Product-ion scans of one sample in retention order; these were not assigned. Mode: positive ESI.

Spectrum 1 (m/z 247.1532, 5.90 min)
124.0638 999
148.0677 198
120.0587 116
165.0919 110
154.0547 109
125.0661 96
98.0354 71
121.0603 63
83.0315 61
103.0311 53

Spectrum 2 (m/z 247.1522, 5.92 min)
124.0640 999
148.0664 373
120.0585 197
154.0537 192
107.0359 145
98.0338 58
83.0324 58
70.0395 51

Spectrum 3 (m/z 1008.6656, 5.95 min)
685.4499 999
1008.6649 900
441.2650 451
455.3058 372
686.4545 365
568.3925 360
227.1598 306
324.2069 293
437.2952 220
554.3541 212

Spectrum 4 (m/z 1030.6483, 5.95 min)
1030.6469 999
594.3347 6
787.4641 6
707.4219 5

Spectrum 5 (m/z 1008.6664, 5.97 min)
685.4493 999
1008.6638 769
441.2651 476
686.4551 430
568.3932 330
455.3055 311
227.1597 299
324.2078 283
437.2941 241
554.3545 191

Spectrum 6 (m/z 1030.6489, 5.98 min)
1030.6462 999
707.4421 12
786.4677 10

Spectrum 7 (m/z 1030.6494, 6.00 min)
1030.6492 999
1030.4869 23

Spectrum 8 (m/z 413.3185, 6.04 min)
311.2855 999
413.3191 719
312.2903 80
313.2944 59

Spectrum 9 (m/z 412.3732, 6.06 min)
311.2856 999
312.2866 348
412.3710 109

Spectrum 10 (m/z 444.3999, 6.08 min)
311.2840 999
325.3005 307
312.2874 262
444.4011 87
326.3014 55
313.2885 34
84.0519 22

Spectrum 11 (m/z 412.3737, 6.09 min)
311.2846 999
312.2892 324
412.3721 53
109.0756 36

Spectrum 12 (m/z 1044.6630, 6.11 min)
1044.6659 999
800.4810 6
707.4316 6
801.4782 6

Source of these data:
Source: Staphylococcus sp.
Instrument: impact HD
Study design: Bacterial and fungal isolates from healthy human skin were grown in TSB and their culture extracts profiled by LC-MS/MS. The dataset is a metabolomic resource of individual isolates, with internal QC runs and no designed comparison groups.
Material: culture extract of skin isolate
Extract: SPE HLB, 100% MeOH elution
Medium: TSB
Setting: human skin isolate
Study: Human Skin Microbiome Isolates
Repository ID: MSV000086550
